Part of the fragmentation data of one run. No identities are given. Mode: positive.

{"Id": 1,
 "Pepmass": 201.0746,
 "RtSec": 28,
 "peaks": [[201.0736, 999], [155.9745, 117], [156.0764, 113], [156.1135, 81], [184.0667, 81], [169.0357, 74], [173.9165, 72], [176.0332, 72], [102.0719, 70], [182.1810, 70], [98.9881, 65], [107.0727, 65], [112.0389, 65], [121.0796, 65]]}

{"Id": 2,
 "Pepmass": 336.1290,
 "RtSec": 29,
 "peaks": [[336.1285, 999], [204.0874, 370], [218.1037, 304], [158.0846, 287], [186.0780, 180], [127.0522, 168], [334.1641, 139], [122.0617, 134], [243.1726, 131], [135.0359, 122], [318.1077, 119], [132.1033, 112], [202.0872, 105], [316.0937, 95]]}

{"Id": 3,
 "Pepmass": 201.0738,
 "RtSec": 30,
 "peaks": [[201.0753, 999], [138.0731, 209], [165.0191, 209], [122.0456, 194], [154.0884, 189], [127.0141, 184], [145.0555, 169], [194.1262, 164], [99.0806, 159], [156.1148, 159], [184.1463, 159], [156.1362, 154], [143.0672, 149], [145.1021, 149]]}

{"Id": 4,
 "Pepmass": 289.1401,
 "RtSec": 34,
 "peaks": [[289.1371, 999], [160.1011, 232], [138.1260, 198], [253.0960, 198], [132.1006, 153], [217.1049, 147], [252.0997, 143], [270.0963, 136], [130.0368, 133], [144.1079, 123], [185.1685, 119], [245.0034, 119], [214.0643, 116], [229.1633, 116]]}

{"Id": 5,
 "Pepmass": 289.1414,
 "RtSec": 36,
 "peaks": [[289.1388, 999], [271.1351, 332], [116.0720, 284], [272.1372, 261], [86.0962, 237], [201.1160, 197], [127.0360, 190], [217.1014, 178], [127.0502, 174], [132.1023, 174], [214.0455, 158], [265.1031, 158], [212.0903, 154], [131.0048, 146]]}

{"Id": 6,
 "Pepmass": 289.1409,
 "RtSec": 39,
 "peaks": [[289.1382, 999], [270.1160, 230], [271.1383, 212], [135.0447, 205], [189.0826, 176], [245.1330, 176], [133.0762, 165], [193.0999, 155], [138.0598, 151], [163.0839, 151], [116.0697, 144], [282.1300, 144], [157.0983, 140], [180.0380, 137]]}

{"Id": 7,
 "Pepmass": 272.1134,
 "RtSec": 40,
 "peaks": [[166.1004, 999], [253.1231, 781], [139.0468, 494], [255.0970, 482], [184.1054, 448], [226.0752, 448], [225.1341, 413], [173.0971, 402], [123.0496, 390], [172.0566, 390], [91.0373, 379], [138.0548, 379], [199.0325, 379], [127.9578, 367]]}

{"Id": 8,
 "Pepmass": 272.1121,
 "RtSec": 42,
 "peaks": [[114.0655, 999], [166.1034, 738], [201.1244, 666], [183.0797, 500], [229.1529, 464], [158.0893, 452], [253.1240, 452], [200.0713, 440], [123.1115, 416], [151.0437, 393], [216.9830, 393], [241.0090, 393], [184.0668, 381], [198.0639, 381]]}

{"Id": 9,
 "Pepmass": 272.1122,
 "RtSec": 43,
 "peaks": [[229.1313, 999], [254.1090, 871], [158.0808, 732], [116.0686, 720], [114.0661, 558], [270.1246, 558], [247.0517, 465], [254.1429, 453], [199.1344, 441], [137.0647, 407], [227.0919, 407], [102.0491, 383], [131.0349, 372], [181.0469, 372]]}

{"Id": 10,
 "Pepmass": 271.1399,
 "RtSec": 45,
 "peaks": [[271.1434, 999], [137.0468, 577], [229.1309, 203], [224.1332, 177], [230.1407, 177], [116.0676, 144], [136.0626, 132], [198.0786, 113], [166.0882, 107], [167.0261, 107], [264.0460, 107], [226.1026, 93], [138.0698, 90], [190.0194, 90]]}

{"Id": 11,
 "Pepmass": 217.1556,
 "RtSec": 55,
 "peaks": [[217.1532, 999], [200.1293, 310], [152.0654, 285], [130.0522, 265], [189.0692, 260], [130.0878, 250], [179.0206, 215], [162.0726, 210], [170.0622, 175], [117.0721, 170], [101.0608, 160], [167.0227, 160], [169.0520, 160], [181.0464, 155]]}

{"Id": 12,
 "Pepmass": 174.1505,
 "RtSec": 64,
 "peaks": [[174.1492, 999], [155.9760, 117], [144.1013, 84], [130.0900, 71], [108.9604, 65], [85.9657, 58], [149.9606, 58], [97.0642, 55], [104.0083, 55], [150.0345, 55], [143.9952, 54], [105.0415, 47], [118.0916, 42], [158.0862, 42]]}

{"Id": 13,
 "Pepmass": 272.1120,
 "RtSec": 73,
 "peaks": [[272.1151, 999], [168.1159, 221], [156.0903, 174], [165.0684, 156], [185.1344, 134], [225.0897, 127], [96.0453, 119], [130.0903, 119], [95.0604, 116], [86.0957, 112], [94.0724, 112], [112.0901, 112], [200.0998, 112], [211.1165, 109]]}

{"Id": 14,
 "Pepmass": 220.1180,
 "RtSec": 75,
 "peaks": [[220.1201, 999], [202.1219, 324], [90.0541, 282], [201.1208, 235], [98.0147, 171], [132.1075, 171], [176.1129, 162], [103.0766, 154], [160.0399, 149], [86.0987, 145], [113.0625, 137], [164.9881, 137], [184.0900, 132], [113.0226, 128]]}

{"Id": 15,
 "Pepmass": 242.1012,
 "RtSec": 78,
 "peaks": [[242.1043, 999], [108.0450, 176], [114.0631, 172], [224.0880, 172], [153.0522, 160], [212.0179, 140], [84.0828, 132], [93.0312, 132], [127.0449, 132], [171.9340, 128], [225.0878, 128], [206.0879, 124], [198.1664, 116], [123.0481, 112]]}

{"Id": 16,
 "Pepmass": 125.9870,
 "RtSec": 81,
 "peaks": [[84.9599, 999], [102.9717, 164]]}

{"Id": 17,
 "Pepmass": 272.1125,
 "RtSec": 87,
 "peaks": [[272.1104, 999], [254.1352, 183], [127.0881, 177], [257.0682, 177], [133.0788, 131], [198.0654, 125], [137.0464, 122], [270.1673, 122], [196.1802, 119], [222.0627, 116], [112.0800, 110], [126.0695, 110], [146.1241, 107], [171.0380, 107]]}

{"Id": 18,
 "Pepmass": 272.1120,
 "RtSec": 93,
 "peaks": [[270.1314, 999], [255.1351, 939], [86.0991, 914], [116.0708, 804], [227.1013, 660], [185.1307, 635], [219.1194, 618], [239.1173, 593], [147.0910, 525], [123.0890, 508], [253.0802, 482], [241.1215, 466], [157.1352, 406], [195.1127, 406]]}

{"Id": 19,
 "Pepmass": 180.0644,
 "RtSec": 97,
 "peaks": [[180.0625, 999], [84.0788, 90], [86.0976, 70], [158.0638, 58], [136.0797, 56], [132.0062, 55], [175.1074, 55], [95.0483, 53], [98.9751, 53], [79.0173, 52], [169.0621, 52], [123.0440, 50], [137.0822, 50], [167.0350, 50]]}

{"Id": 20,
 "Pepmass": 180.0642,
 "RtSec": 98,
 "peaks": [[180.0648, 999], [133.1091, 91], [147.0682, 79], [156.1110, 73], [114.0695, 69], [138.0634, 65], [139.0489, 65], [84.0832, 59], [114.0974, 59], [121.0704, 59], [136.0449, 59], [118.0671, 57], [139.9615, 55], [158.2041, 55]]}

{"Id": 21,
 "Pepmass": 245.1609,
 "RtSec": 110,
 "peaks": [[245.1595, 999], [114.0657, 425], [133.0308, 205], [156.0754, 76], [116.0719, 65], [228.0692, 62], [132.1050, 58], [84.0797, 55], [227.1449, 55], [128.1098, 48], [224.0959, 45], [203.1424, 43], [112.0370, 42], [147.1145, 41]]}

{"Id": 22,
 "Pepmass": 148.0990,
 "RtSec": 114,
 "peaks": [[148.0983, 999], [140.0835, 336], [113.0583, 216], [126.0971, 109], [114.0716, 58], [99.8517, 43], [139.0907, 43], [125.0335, 42], [130.0076, 40], [132.1090, 39], [127.0923, 36], [131.0530, 30], [130.0835, 26], [126.0648, 24]]}

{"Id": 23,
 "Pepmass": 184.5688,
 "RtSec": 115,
 "peaks": [[160.0423, 999], [175.0879, 852], [176.0587, 454], [114.0355, 438], [137.0640, 307], [153.0542, 291], [139.0704, 242], [106.0614, 201], [147.0955, 197], [164.0709, 197], [138.0901, 188], [159.0665, 184], [132.0781, 180], [141.9558, 176]]}

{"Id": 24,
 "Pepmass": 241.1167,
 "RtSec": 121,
 "peaks": [[197.1312, 999], [241.1158, 723], [134.0952, 588], [223.0997, 561], [169.0489, 282], [181.0884, 273], [154.0273, 225], [198.1366, 213], [130.0867, 150], [192.0757, 150], [232.1397, 150], [128.0667, 144], [223.1353, 144], [217.1089, 138]]}

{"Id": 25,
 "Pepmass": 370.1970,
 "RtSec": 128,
 "peaks": [[370.1956, 999], [368.1767, 310], [324.1915, 297], [368.1398, 159], [116.0695, 102], [282.1513, 74], [253.1109, 70], [165.0696, 69], [175.0864, 63], [289.0973, 63], [120.0790, 61], [128.1049, 61], [156.0784, 57], [147.0784, 55]]}

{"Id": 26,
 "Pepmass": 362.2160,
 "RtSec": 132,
 "peaks": [[362.2183, 999], [239.1254, 232], [95.0857, 165], [360.1921, 158], [84.0819, 143], [116.0700, 141], [213.1245, 139], [165.0930, 135], [201.1229, 123], [343.1320, 122], [146.0595, 98], [161.0744, 93], [197.1331, 89], [188.1057, 88]]}

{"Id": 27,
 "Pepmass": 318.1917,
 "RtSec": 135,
 "peaks": [[318.1907, 999], [86.0966, 290], [316.1848, 281], [187.1079, 254], [158.1189, 223], [116.0705, 184], [114.0623, 153], [158.0852, 140], [157.0872, 137], [303.1293, 120], [146.0630, 111], [102.0555, 109], [201.1218, 109], [115.0690, 107]]}

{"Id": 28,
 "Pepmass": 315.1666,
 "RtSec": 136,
 "peaks": [[114.0670, 999], [315.1698, 799], [253.1181, 350], [278.1018, 316], [236.0898, 220], [313.1403, 175], [279.1046, 169], [210.1155, 160], [116.0712, 160], [208.1021, 133], [86.0982, 126], [156.0757, 116], [260.0912, 107], [180.1015, 102]]}

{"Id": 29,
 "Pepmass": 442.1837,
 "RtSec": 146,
 "peaks": [[251.1261, 999], [214.0481, 641], [440.2086, 245], [439.2156, 188], [442.1785, 158], [86.0978, 149], [84.0803, 147], [123.0462, 136], [156.0730, 127], [155.0632, 112], [249.1115, 101], [116.0736, 95], [233.1186, 92], [252.1324, 91]]}

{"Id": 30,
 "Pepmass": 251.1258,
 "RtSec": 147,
 "peaks": [[251.1233, 999], [192.0802, 193], [227.1372, 151], [234.1536, 151], [120.0813, 149], [233.1118, 136], [228.1217, 117], [234.1142, 115], [179.1563, 112], [232.1301, 110], [146.0695, 102], [205.1495, 99], [204.1369, 94], [228.1869, 94]]}

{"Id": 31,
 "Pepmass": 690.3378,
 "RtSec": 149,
 "peaks": [[213.1245, 999], [690.3389, 412], [688.3525, 243], [301.1224, 153], [329.1173, 144], [636.3029, 138], [672.3217, 94], [248.0950, 77], [116.0705, 75], [478.2260, 70], [293.0985, 67], [230.0859, 54], [86.0956, 51], [182.0631, 51]]}

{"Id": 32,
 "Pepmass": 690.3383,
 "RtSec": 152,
 "peaks": [[213.1236, 999], [690.3375, 699], [329.1165, 169], [672.3226, 164], [311.1072, 143], [248.0962, 136], [214.1240, 124], [230.0859, 124], [636.3093, 107], [301.1233, 95], [424.2004, 92], [348.1324, 90], [394.1760, 81], [293.0950, 74]]}

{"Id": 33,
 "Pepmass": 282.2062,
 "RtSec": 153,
 "peaks": [[282.2057, 999], [280.1937, 207], [129.1033, 178], [219.0621, 178], [163.0996, 149], [237.0813, 142], [178.0950, 140], [236.0985, 132], [127.0773, 128], [235.0903, 120], [202.0583, 118], [131.0499, 113], [245.1136, 113], [175.0390, 111]]}

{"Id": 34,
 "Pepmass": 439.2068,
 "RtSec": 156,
 "peaks": [[276.1078, 999], [437.2421, 552], [206.1171, 549], [158.0841, 487], [437.1905, 435], [86.0973, 416], [321.1844, 379], [276.2072, 336], [205.1032, 237], [360.1771, 219], [140.0733, 213], [421.2134, 194], [151.0433, 188], [177.0979, 188]]}

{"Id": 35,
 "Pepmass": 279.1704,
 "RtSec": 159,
 "peaks": [[86.0951, 999], [279.1669, 726], [148.0715, 599], [120.0820, 581], [213.0991, 259], [269.1477, 250], [193.0447, 245], [238.0874, 236], [235.0881, 227], [213.0671, 223], [159.0982, 209], [236.1398, 182], [258.1057, 182], [204.0998, 177]]}

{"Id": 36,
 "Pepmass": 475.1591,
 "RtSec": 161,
 "peaks": [[249.0742, 999], [252.1244, 151], [249.1033, 150], [473.1927, 131], [206.1195, 118], [473.2609, 101], [251.1232, 90], [150.0587, 76], [151.0390, 72], [472.2143, 72], [181.0477, 71], [472.2773, 65], [125.0704, 61], [116.0698, 59]]}

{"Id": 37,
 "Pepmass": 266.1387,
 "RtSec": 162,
 "peaks": [[266.1371, 999], [100.0752, 427], [248.1272, 341], [207.1136, 290], [114.0677, 286], [165.0992, 278], [151.0770, 266], [118.0873, 231], [131.0510, 219], [222.1106, 212], [130.0658, 184], [210.0667, 180], [191.1042, 161], [224.1111, 161]]}

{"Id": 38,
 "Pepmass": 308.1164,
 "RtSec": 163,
 "peaks": [[174.0410, 999], [308.1159, 625], [208.0277, 481], [306.1804, 333], [162.0234, 233], [190.0187, 229], [159.0864, 219], [292.1520, 153], [298.1405, 141], [144.0118, 139], [235.1305, 136], [83.0852, 126], [217.1221, 126], [185.0673, 122]]}

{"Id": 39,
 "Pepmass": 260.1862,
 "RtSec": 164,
 "peaks": [[260.1832, 999], [85.0275, 322], [201.1093, 291], [86.1013, 124], [102.9939, 124], [159.1158, 124], [159.0679, 118], [207.1591, 118], [84.0808, 116], [214.1261, 108], [100.0879, 100], [110.0746, 100], [112.0991, 95], [143.0799, 95]]}

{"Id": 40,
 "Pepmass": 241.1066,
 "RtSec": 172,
 "peaks": [[241.1069, 999], [164.0695, 182], [161.1237, 99], [155.0642, 98], [209.0824, 83], [120.0789, 79], [219.1315, 79], [146.0647, 64], [218.0666, 64], [149.0357, 61], [213.0783, 61], [197.0570, 59], [84.0819, 57], [126.0568, 57]]}

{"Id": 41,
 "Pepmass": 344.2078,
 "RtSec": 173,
 "peaks": [[344.2036, 999], [342.2015, 565], [213.1587, 407], [342.2439, 332], [137.0989, 328], [125.1004, 300], [211.1295, 272], [267.1267, 272], [328.1788, 241], [342.1669, 237], [185.1609, 233], [239.1291, 233], [296.1630, 229], [285.1401, 225]]}

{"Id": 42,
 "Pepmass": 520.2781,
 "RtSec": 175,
 "peaks": [[520.2789, 999], [206.1185, 394], [425.2430, 225], [151.0412, 120], [517.2632, 77], [137.0583, 76], [181.0546, 63], [505.2734, 61], [518.2662, 59], [220.1337, 58], [517.1827, 55], [518.2318, 54], [120.0839, 53], [260.1704, 50]]}

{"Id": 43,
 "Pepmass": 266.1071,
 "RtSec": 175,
 "peaks": [[182.0488, 999], [266.1078, 723], [247.1308, 313], [141.0680, 268], [191.0672, 260], [165.0240, 219], [95.0906, 215], [120.0824, 215], [140.0270, 166], [128.0861, 162], [155.0799, 162], [218.0543, 158], [200.0317, 146], [172.0840, 142]]}

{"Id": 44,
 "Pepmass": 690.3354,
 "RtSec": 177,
 "peaks": [[213.1244, 999], [690.3388, 503], [329.1173, 241], [563.2561, 198], [301.1238, 182], [672.3325, 122], [248.0990, 113], [478.2152, 111], [673.3279, 107], [688.2626, 95], [181.0557, 87], [347.1274, 85], [200.0940, 81], [636.3165, 76]]}

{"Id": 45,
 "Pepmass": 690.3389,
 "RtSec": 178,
 "peaks": [[213.1242, 999], [690.3329, 500], [248.0983, 191], [672.3203, 189], [301.1219, 167], [347.1280, 131], [688.3757, 115], [214.1262, 111], [687.2385, 98], [636.2962, 92], [563.2470, 89], [673.3282, 87], [688.2774, 83], [212.0753, 81]]}

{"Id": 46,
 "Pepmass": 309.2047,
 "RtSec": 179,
 "peaks": [[309.2040, 999], [151.0398, 450], [110.0715, 421], [265.1156, 353], [127.1118, 294], [263.1258, 289], [307.1880, 274], [97.0657, 269], [307.1095, 255], [307.1564, 255], [289.1880, 250], [264.1326, 235], [151.0822, 230], [156.0723, 215]]}

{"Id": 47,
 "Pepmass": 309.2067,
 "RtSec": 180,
 "peaks": [[164.0715, 999], [309.2079, 842], [291.2000, 699], [182.0811, 533], [138.0941, 494], [307.1678, 425], [124.0738, 376], [152.0708, 331], [136.0785, 320], [292.1614, 261], [307.1327, 258], [107.0844, 254], [289.1542, 251], [273.1837, 247]]}

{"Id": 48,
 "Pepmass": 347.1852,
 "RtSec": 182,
 "peaks": [[347.1871, 999], [345.1546, 712], [345.2044, 694], [309.2062, 586], [329.1708, 568], [86.0962, 526], [345.6833, 496], [201.1018, 466], [329.2049, 461], [171.0804, 437], [285.1113, 395], [123.0469, 389], [175.1131, 389], [121.0625, 341]]}

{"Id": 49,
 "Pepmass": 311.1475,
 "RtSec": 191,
 "peaks": [[311.1465, 999], [272.1647, 140], [309.1709, 112], [107.0493, 98], [309.2129, 92], [149.0942, 90], [119.0852, 85], [120.0813, 85], [151.0411, 83], [266.1826, 77], [176.1096, 74], [255.1745, 73], [267.1738, 70], [309.1294, 70]]}

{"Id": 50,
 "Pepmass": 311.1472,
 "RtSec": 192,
 "peaks": [[311.1469, 999], [309.1311, 136], [169.1005, 115], [273.1856, 102], [245.0753, 85], [88.0394, 74], [127.0783, 67], [156.0771, 67], [117.0709, 66], [291.1193, 65], [136.1205, 63], [267.1727, 63], [84.0768, 61], [293.2031, 61]]}

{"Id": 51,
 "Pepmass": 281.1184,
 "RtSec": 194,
 "peaks": [[281.1172, 999], [198.0451, 322], [107.0498, 303], [145.0654, 255], [263.1062, 233], [114.0647, 207], [194.0759, 192], [264.0890, 189], [279.1645, 185], [279.1987, 185], [86.0970, 174], [189.0975, 174], [125.0867, 155], [267.8298, 152]]}

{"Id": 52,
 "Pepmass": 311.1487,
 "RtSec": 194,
 "peaks": [[311.1462, 999], [107.0487, 542], [309.1665, 361], [267.1764, 291], [162.0585, 288], [291.2074, 236], [134.0966, 229], [274.1912, 214], [309.1227, 181], [170.9032, 177], [201.0915, 177], [305.0937, 177], [269.1062, 173], [302.1693, 173]]}

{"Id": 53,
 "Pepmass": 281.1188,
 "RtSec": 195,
 "peaks": [[281.1180, 999], [279.2133, 347], [120.0812, 330], [198.0434, 272], [86.0996, 161], [279.1711, 147], [182.1201, 143], [86.0638, 136], [245.0723, 136], [247.0723, 136], [265.1403, 136], [152.0363, 132], [219.0641, 132], [112.0776, 129]]}

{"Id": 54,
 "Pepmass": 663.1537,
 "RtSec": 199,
 "peaks": [[663.1490, 999], [203.0320, 249], [483.1221, 164], [271.0578, 157], [321.1461, 148], [267.1202, 135], [249.0789, 133], [423.0905, 110], [295.0929, 102], [206.0811, 95], [225.0989, 91], [437.1033, 84], [661.2905, 78], [660.3527, 73]]}

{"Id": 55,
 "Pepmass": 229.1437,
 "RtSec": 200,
 "peaks": [[229.1440, 999], [193.1225, 233], [211.1365, 202], [147.1169, 162], [197.0914, 152], [120.0768, 143], [173.0632, 137], [109.0999, 112], [95.0490, 109], [141.0778, 109], [111.0418, 106], [198.0515, 103], [214.0843, 103], [215.0355, 103]]}

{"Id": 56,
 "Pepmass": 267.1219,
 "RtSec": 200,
 "peaks": [[267.1207, 999], [265.1494, 263], [156.0822, 173], [220.1379, 167], [163.0804, 145], [197.0186, 115], [154.0942, 112], [168.1074, 110], [265.1002, 104], [178.1852, 102], [248.1331, 102], [247.1393, 99], [259.1345, 99], [121.0991, 96]]}

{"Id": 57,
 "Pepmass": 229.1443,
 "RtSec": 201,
 "peaks": [[229.1439, 999], [148.9874, 150], [123.1184, 127], [207.0725, 127], [137.0453, 123], [155.1093, 123], [159.9740, 123], [161.1067, 123], [97.0713, 112], [157.1032, 112], [194.0573, 112], [209.1254, 112], [139.0565, 109], [165.1293, 105]]}

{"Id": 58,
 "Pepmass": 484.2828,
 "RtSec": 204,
 "peaks": [[482.2858, 999], [206.1182, 397], [156.0797, 364], [481.2744, 204], [482.1917, 196], [436.2823, 185], [126.0226, 177], [467.2749, 158], [360.1252, 151], [459.1102, 151], [129.1038, 139], [466.2569, 135], [107.0519, 126], [437.2657, 124]]}

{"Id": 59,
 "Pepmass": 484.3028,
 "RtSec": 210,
 "peaks": [[484.3009, 999], [482.2838, 299], [156.0778, 138], [438.2935, 83], [482.3330, 61], [481.3077, 57], [482.2322, 46], [465.2437, 45], [110.0736, 42], [116.0746, 40], [482.1769, 39], [286.1360, 35], [451.2801, 34], [373.1652, 34]]}

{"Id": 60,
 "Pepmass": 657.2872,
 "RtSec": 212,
 "peaks": [[339.1330, 999], [341.1478, 881], [217.0718, 217], [342.1499, 174], [340.1350, 149], [657.2892, 142], [655.3334, 119], [655.3036, 111], [194.0808, 82], [654.2927, 79], [166.0876, 73], [319.1693, 73], [299.1402, 67], [344.1572, 60]]}

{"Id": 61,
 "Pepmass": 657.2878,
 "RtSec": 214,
 "peaks": [[339.1311, 999], [341.1487, 807], [151.0399, 354], [654.2889, 289], [340.1319, 263], [655.2738, 198], [181.0459, 176], [342.1470, 176], [654.7852, 158], [317.1456, 152], [217.0739, 129], [527.1695, 115], [207.0867, 113], [655.2164, 113]]}

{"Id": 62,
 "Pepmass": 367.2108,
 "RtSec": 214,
 "peaks": [[367.2136, 999], [329.1167, 186], [365.1894, 156], [347.1807, 144], [365.1468, 123], [86.0968, 118], [116.0743, 112], [329.1718, 111], [197.1317, 94], [220.0993, 94], [350.1974, 92], [195.1194, 84], [330.1776, 84], [97.1014, 81]]}

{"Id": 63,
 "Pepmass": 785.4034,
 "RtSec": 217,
 "peaks": [[132.0855, 999], [785.3980, 988], [573.2898, 442], [288.1388, 328], [213.1249, 312], [387.2072, 304], [271.0630, 198], [574.2870, 175], [545.2933, 173], [782.4124, 166], [530.2919, 126], [257.0803, 113], [260.1425, 104], [145.0661, 90]]}

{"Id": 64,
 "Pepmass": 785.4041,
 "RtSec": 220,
 "peaks": [[132.0856, 999], [785.3954, 923], [387.2055, 502], [573.2829, 412], [288.1344, 347], [213.1241, 208], [545.2905, 180], [574.2712, 165], [529.2867, 119], [289.1458, 105], [255.0798, 95], [399.2011, 94], [436.2505, 93], [783.4896, 90]]}

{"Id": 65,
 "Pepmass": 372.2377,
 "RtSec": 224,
 "peaks": [[372.2377, 999], [147.1201, 185], [370.2282, 183], [85.0301, 159], [353.2464, 148], [326.2160, 121], [337.2390, 105], [353.1588, 105], [165.0932, 88], [145.1005, 85], [204.0655, 80], [211.1483, 77], [135.1161, 76], [130.0671, 73]]}

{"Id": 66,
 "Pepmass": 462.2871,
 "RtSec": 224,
 "peaks": [[150.0582, 999], [460.2869, 201], [460.2541, 181], [152.0564, 153], [460.2152, 118], [151.0625, 117], [104.0521, 112], [156.0795, 108], [133.0298, 101], [86.0940, 94], [420.2946, 91], [425.2869, 82], [137.0555, 76], [347.1779, 73]]}

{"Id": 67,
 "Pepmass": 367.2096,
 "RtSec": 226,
 "peaks": [[367.2094, 999], [365.2857, 165], [365.1985, 137], [365.2410, 125], [305.2065, 110], [223.1299, 103], [365.1655, 101], [81.0679, 92], [301.1526, 92], [201.1259, 89], [325.1076, 89], [281.1537, 87], [303.1794, 87], [151.0849, 85]]}

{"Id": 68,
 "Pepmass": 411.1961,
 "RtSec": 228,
 "peaks": [[177.0555, 999], [411.1904, 616], [147.0465, 383], [235.1445, 332], [145.0299, 312], [265.1555, 241], [409.2251, 215], [235.0605, 200], [291.1234, 148], [178.0618, 104], [393.1971, 75], [119.0512, 67], [375.2640, 67], [393.2285, 66]]}

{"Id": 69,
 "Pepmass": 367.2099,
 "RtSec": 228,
 "peaks": [[367.2118, 999], [365.1981, 221], [149.0939, 156], [132.1079, 144], [349.2079, 140], [365.2826, 140], [331.2160, 126], [301.1827, 115], [349.1814, 115], [311.0944, 109], [116.0673, 107], [305.2093, 107], [184.1403, 105], [110.0700, 103]]}

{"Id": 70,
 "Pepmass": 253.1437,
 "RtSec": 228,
 "peaks": [[165.1263, 999], [253.1463, 933], [147.1190, 780], [229.1448, 683], [148.1197, 403], [235.1313, 364], [107.0879, 350], [227.0702, 346], [119.0867, 307], [199.0801, 289], [181.0626, 215], [210.0517, 215], [183.1389, 206], [235.1040, 206]]}

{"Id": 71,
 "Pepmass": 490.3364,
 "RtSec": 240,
 "peaks": [[490.3358, 999], [293.2118, 76], [488.3172, 72], [85.0273, 60], [86.0963, 59], [149.0969, 55], [472.2620, 51], [455.3156, 50], [470.2719, 48], [488.2435, 45], [473.2749, 44], [171.1244, 38], [488.3612, 36], [475.2699, 36]]}

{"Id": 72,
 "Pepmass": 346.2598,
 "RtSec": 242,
 "peaks": [[301.1195, 999], [346.2595, 870], [283.1121, 599], [241.1005, 416], [257.1289, 255], [344.2075, 232], [226.0732, 187], [125.1005, 175], [302.1201, 157], [185.1206, 143], [242.1001, 143], [306.1628, 133], [214.1440, 129], [229.1027, 129]]}

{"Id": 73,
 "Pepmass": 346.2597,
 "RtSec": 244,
 "peaks": [[346.2571, 999], [308.2566, 370], [301.1191, 349], [283.1083, 302], [303.1335, 289], [232.1633, 261], [285.1211, 237], [331.1935, 226], [255.1159, 180], [137.0975, 169], [217.1249, 163], [328.2314, 163], [145.1018, 158], [243.1174, 155]]}

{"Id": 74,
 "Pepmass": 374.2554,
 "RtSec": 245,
 "peaks": [[374.2552, 999], [161.1352, 177], [321.2525, 156], [137.0970, 151], [159.0831, 141], [372.2716, 128], [116.0730, 126], [355.2852, 121], [372.2380, 113], [213.1129, 98], [269.1747, 94], [245.1525, 92], [273.0753, 92], [83.0862, 91]]}

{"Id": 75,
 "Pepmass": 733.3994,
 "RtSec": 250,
 "peaks": [[391.2861, 999], [373.2758, 479], [355.2625, 478], [163.0606, 329], [407.2789, 209], [571.3439, 193], [374.2762, 170], [337.2513, 167], [392.2865, 158], [91.0386, 116], [356.2652, 115], [409.2885, 85], [408.2844, 66], [409.2186, 60]]}

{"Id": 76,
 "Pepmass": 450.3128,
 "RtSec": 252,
 "peaks": [[448.2834, 999], [404.2950, 704], [432.3118, 485], [156.0761, 403], [414.3018, 365], [137.0645, 280], [147.1187, 275], [430.2326, 257], [136.0627, 254], [447.2867, 222], [268.1847, 172], [371.2574, 166], [431.2401, 164], [432.1342, 164]]}

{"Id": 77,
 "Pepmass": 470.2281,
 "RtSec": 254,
 "peaks": [[345.1462, 999], [468.3033, 384], [470.2309, 378], [346.1534, 134], [451.2852, 121], [468.2018, 120], [467.2905, 109], [171.1155, 81], [451.2143, 78], [467.1931, 77], [209.1352, 73], [180.0979, 69], [156.0799, 63], [120.0820, 58]]}

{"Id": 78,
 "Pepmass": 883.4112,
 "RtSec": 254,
 "peaks": [[323.0921, 999], [617.2509, 408], [439.1873, 352], [883.4070, 207], [324.0920, 148], [422.1529, 142], [618.2545, 106], [250.1431, 102], [298.1122, 90], [201.0527, 85], [267.1690, 83], [615.2438, 82], [297.1193, 81], [315.1368, 75]]}

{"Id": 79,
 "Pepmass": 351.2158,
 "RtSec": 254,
 "peaks": [[351.2165, 999], [349.2032, 500], [95.0852, 318], [303.1945, 318], [317.2294, 314], [197.1378, 296], [335.2361, 274], [220.0772, 270], [290.2087, 252], [315.2002, 252], [332.2182, 252], [301.1483, 248], [109.1051, 243], [147.1167, 243]]}

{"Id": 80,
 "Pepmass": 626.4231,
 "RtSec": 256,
 "peaks": [[626.4201, 999], [298.2164, 201], [215.1389, 126], [121.0665, 125], [157.1354, 108], [228.1743, 91], [489.1768, 81], [227.1786, 80], [295.2312, 77], [513.3415, 77], [219.1235, 76], [171.1184, 70], [382.2521, 67], [624.2087, 66]]}

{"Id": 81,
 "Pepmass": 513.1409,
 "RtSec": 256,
 "peaks": [[331.0828, 999], [513.1398, 621], [332.0855, 281], [315.0514, 206], [316.0581, 183], [478.1957, 115], [270.0560, 111], [510.3047, 102], [511.3041, 80], [511.2337, 73], [413.2734, 68], [287.0597, 61], [474.3274, 58], [510.1524, 58]]}

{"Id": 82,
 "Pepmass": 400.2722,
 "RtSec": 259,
 "peaks": [[400.2714, 999], [398.2555, 390], [398.2188, 84], [398.1187, 73], [398.3054, 63], [363.1962, 55], [81.0679, 52], [121.0639, 51], [153.1188, 50], [135.1152, 49], [263.1152, 48], [398.1744, 46], [86.0956, 45], [386.2004, 45]]}

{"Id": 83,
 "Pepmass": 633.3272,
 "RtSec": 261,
 "peaks": [[387.1915, 999], [633.3257, 972], [464.2137, 318], [603.2833, 260], [358.1548, 238], [271.0609, 233], [465.2245, 233], [337.1198, 210], [388.1933, 190], [299.1379, 169], [359.1569, 152], [587.2941, 148], [510.2568, 144], [462.2078, 142]]}

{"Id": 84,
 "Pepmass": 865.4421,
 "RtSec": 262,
 "peaks": [[373.2736, 999], [355.2633, 840], [391.2858, 834], [571.3467, 362], [374.2784, 292], [163.0607, 254], [337.2523, 179], [392.2895, 159], [356.2688, 154], [271.0584, 153], [159.1171, 149], [865.4471, 145], [541.3289, 115], [295.1023, 112]]}

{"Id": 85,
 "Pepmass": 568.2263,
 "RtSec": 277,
 "peaks": [[545.2081, 999], [527.1980, 540], [411.2206, 476], [429.2323, 335], [447.2448, 300], [393.2139, 236], [407.2763, 232], [412.2259, 183], [528.2052, 158], [355.2658, 157], [353.2463, 132], [389.2687, 129], [373.2696, 125], [546.2102, 120]]}

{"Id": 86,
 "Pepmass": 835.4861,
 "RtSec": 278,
 "peaks": [[347.2449, 999], [311.2228, 642], [293.2115, 609], [275.2025, 242], [294.2158, 116], [348.2456, 112], [312.2233, 99], [355.2637, 77], [329.2418, 48], [276.2027, 45], [373.2696, 43], [295.2156, 41], [356.2651, 40], [345.1364, 40]]}

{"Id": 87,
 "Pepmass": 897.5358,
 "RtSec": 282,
 "peaks": [[355.2644, 999], [373.2754, 837], [389.2696, 373], [371.2588, 343], [407.2798, 329], [356.2676, 281], [374.2746, 224], [353.2477, 188], [797.5555, 141], [391.2814, 121], [798.5587, 90], [408.2791, 87], [287.1879, 82], [335.2356, 78]]}

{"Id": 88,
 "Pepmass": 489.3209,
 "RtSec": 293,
 "peaks": [[489.3162, 999], [355.2619, 916], [487.3069, 891], [469.3319, 727], [469.2946, 720], [373.2733, 693], [487.3445, 686], [453.3015, 619], [443.3169, 536], [175.1496, 519], [471.3076, 498], [187.1500, 442], [199.1470, 435], [235.1680, 411]]}

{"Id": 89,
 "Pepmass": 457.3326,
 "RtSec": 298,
 "peaks": [[455.3439, 999], [439.3190, 985], [161.1335, 963], [219.1370, 857], [455.3111, 772], [233.1513, 723], [135.1161, 701], [149.0941, 701], [187.1522, 666], [109.1011, 659], [455.2117, 609], [455.2566, 602], [427.3217, 588], [191.1445, 581]]}

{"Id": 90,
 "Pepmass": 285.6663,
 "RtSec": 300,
 "peaks": [[260.1448, 999], [224.1252, 895], [215.1191, 760], [242.1353, 549], [233.1335, 522], [263.1500, 516], [272.1538, 420], [283.1656, 397], [251.1380, 322], [254.1452, 289], [274.1567, 224], [251.1556, 218], [271.1218, 209], [236.1322, 206]]}

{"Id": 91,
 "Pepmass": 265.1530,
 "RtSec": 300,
 "peaks": [[224.1254, 999], [233.1305, 833], [215.1217, 361], [254.1485, 361], [242.1394, 277], [263.1507, 254], [193.0960, 243], [196.0911, 226], [232.1260, 223], [177.0885, 215], [170.0769, 212], [223.1143, 203], [192.1022, 164], [250.1424, 164]]}

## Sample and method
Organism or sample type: Mus musculus
Instrument: maXis
Preparation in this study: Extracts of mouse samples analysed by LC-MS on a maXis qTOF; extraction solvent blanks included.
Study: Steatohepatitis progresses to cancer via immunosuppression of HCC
